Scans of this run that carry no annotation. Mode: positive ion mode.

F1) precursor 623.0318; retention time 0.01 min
287.9323 4
289.9302 5
291.9249 4
331.9432 12
351.9507 6
393.9641 19
395.9596 4
413.9698 13
415.9665 12
455.9834 18
457.9785 6
475.9895 19
477.9848 33
478.9810 5
540.0037 89
541.0059 10
558.0153 32
623.0314 100

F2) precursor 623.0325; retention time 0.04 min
289.9308 5
290.9134 4
331.9436 11
351.9509 7
393.9633 20
413.9708 12
415.9659 12
455.9825 18
457.9771 6
475.9898 19
477.9848 32
540.0040 92
541.0057 10
558.0146 27
623.0320 100

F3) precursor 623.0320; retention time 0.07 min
269.9232 4
289.9300 5
291.9261 4
331.9438 10
333.9400 5
351.9503 7
353.9443 4
393.9627 18
413.9696 10
415.9669 13
455.9828 15
457.9804 5
475.9889 18
477.9852 31
540.0036 85
541.0054 9
558.0148 29
623.0322 100

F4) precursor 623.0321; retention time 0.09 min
289.9314 6
290.9143 4
291.9262 4
331.9442 10
351.9508 9
393.9632 20
395.9582 4
413.9697 14
415.9662 13
455.9818 16
457.9792 5
475.9892 20
477.9858 30
540.0040 88
541.0079 10
558.0162 25
623.0323 100

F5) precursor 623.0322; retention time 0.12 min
289.9305 5
331.9422 10
351.9509 7
373.9554 4
393.9636 19
395.9574 4
413.9692 12
415.9661 11
455.9835 15
457.9792 4
475.9893 18
477.9841 34
478.9863 4
540.0037 86
541.0063 8
558.0153 27
623.0317 100

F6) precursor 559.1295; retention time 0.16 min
152.9194 3
206.9089 3
220.9108 4
344.8884 2
381.8879 3
414.0798 3
559.1289 100

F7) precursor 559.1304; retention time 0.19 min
136.9455 4
559.1285 100

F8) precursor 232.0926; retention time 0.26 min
74.8928 1
76.8940 1
79.0207 1
91.0234 1
93.0349 1
119.0553 1
130.0144 1
136.0842 1
141.0458 1
144.0318 1
150.1046 1
152.0333 1
153.0651 1
166.9206 1
176.9152 1
178.1013 1
181.0871 2
186.0821 1
194.9189 1
196.1137 13
197.1187 1
232.0926 100

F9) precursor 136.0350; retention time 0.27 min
91.9921 39
94.0072 8
94.9754 6
95.0261 4
109.0210 8
110.0052 9
116.9650 5
119.0063 100
120.0062 8
136.0356 36

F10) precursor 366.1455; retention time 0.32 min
84.9269 4
121.0361 100
122.0390 19
135.0534 7
147.0603 7
158.0515 4
162.9509 6
174.0690 5
175.0789 13
176.0867 17
180.9615 8
195.0141 5
200.0862 10
202.1035 73
203.1069 6
218.0982 44
219.1054 29
220.1139 6
234.0946 4
236.1114 37
237.1182 8
366.1460 80

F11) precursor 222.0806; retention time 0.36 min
78.9851 5
84.9253 18
107.0051 5
110.0046 15
125.0175 8
127.9413 8
134.9292 31
135.0028 46
145.9518 8
152.0346 19
152.9404 8
153.0155 24
154.0211 4
155.9488 5
160.9781 20
162.9517 5
163.0020 60
178.9519 4
180.0291 100
181.0146 19
182.0342 5
190.9831 4

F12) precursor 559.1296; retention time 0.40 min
220.9223 5
240.1030 35
241.1075 4
357.0523 4
417.8407 4
559.1300 100

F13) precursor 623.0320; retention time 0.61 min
125.9640 4
289.9305 6
291.9282 4
331.9426 9
351.9505 7
353.9454 5
373.9561 4
393.9641 22
413.9708 12
415.9665 12
455.9827 17
457.9769 5
475.9894 20
477.9848 32
540.0037 87
541.0047 10
558.0150 28
623.0317 100

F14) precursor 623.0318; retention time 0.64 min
289.9298 4
290.9123 4
291.9252 4
331.9436 8
351.9503 7
393.9629 17
413.9702 11
415.9654 10
455.9821 15
457.9786 5
475.9887 18
477.9855 31
540.0038 81
541.0049 8
558.0154 26
623.0317 100

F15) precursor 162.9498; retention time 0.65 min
79.0189 16
84.9251 31
103.0227 26
105.0392 100

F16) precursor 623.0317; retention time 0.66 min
269.9236 5
289.9297 5
291.9244 4
311.9368 4
331.9429 8
351.9501 7
393.9629 23
413.9695 13
415.9641 11
455.9838 17
457.9771 5
475.9890 18
477.9851 33
478.9815 4
540.0039 89
541.0060 10
558.0150 29
623.0322 100

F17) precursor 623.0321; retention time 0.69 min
269.9219 4
289.9297 5
290.9137 5
329.9473 4
331.9434 11
351.9494 8
353.9467 4
393.9641 19
413.9705 14
415.9657 11
455.9820 17
457.9782 6
475.9906 19
477.9846 35
540.0041 90
541.0050 9
558.0150 27
623.0323 100

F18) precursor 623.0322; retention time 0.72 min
289.9303 6
291.9270 4
331.9431 10
351.9499 8
353.9467 5
393.9628 22
413.9702 12
415.9667 13
455.9817 19
457.9767 6
475.9892 20
477.9856 34
540.0036 95
541.0054 10
558.0144 29
623.0315 100

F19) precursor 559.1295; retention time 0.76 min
162.9489 3
292.8603 3
428.3370 3
444.4893 3
559.1293 100

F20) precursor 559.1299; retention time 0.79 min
162.9490 4
218.9238 4
268.9406 5
288.9128 4
373.8080 4
374.8270 4
423.1694 7
559.1302 100

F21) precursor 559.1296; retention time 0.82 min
188.8971 5
346.9212 4
559.1301 100

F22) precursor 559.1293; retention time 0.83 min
188.8993 6
197.0594 4
217.0595 4
226.1033 4
363.1519 4
481.1581 4
559.1293 100

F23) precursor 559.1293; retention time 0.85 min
148.0469 5
202.0677 4
220.9180 4
302.8806 3
459.1352 4
557.3200 3
559.1284 100

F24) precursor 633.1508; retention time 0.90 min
290.9758 5
409.4386 5
422.1595 4
429.1657 4
456.8676 4
552.8054 5
631.1705 5
633.1504 100

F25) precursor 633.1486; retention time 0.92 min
631.1662 10
633.1464 100

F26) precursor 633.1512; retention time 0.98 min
246.9174 4
458.2186 6
622.0233 8
633.1515 100

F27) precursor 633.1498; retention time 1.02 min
469.7914 6
602.0130 4
622.0385 7
631.1741 6
633.1490 100

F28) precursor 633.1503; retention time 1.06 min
136.9469 6
405.8611 4
429.1918 4
633.1489 100

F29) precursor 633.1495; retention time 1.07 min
214.8979 4
274.9015 5
556.2222 4
622.0328 6
633.1514 100

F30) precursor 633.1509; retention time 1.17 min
490.2444 4
622.0282 5
633.1483 100

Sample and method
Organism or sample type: Rivulariaceae (cyanobacteria)
Mass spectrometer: maXis
Study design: Extracts and solid-phase extraction (SPE) fractions of cyanobacteria (Rivulariaceae) were analysed by LC-MS/MS for molecular networking. The runs include crude extracts, SPE fractions, methanol blanks and QC samples; no treatment comparison is designed.
Method: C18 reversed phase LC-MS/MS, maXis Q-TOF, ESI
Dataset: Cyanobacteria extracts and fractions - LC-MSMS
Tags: Rivulariaceae, Cyanobacteria
Repository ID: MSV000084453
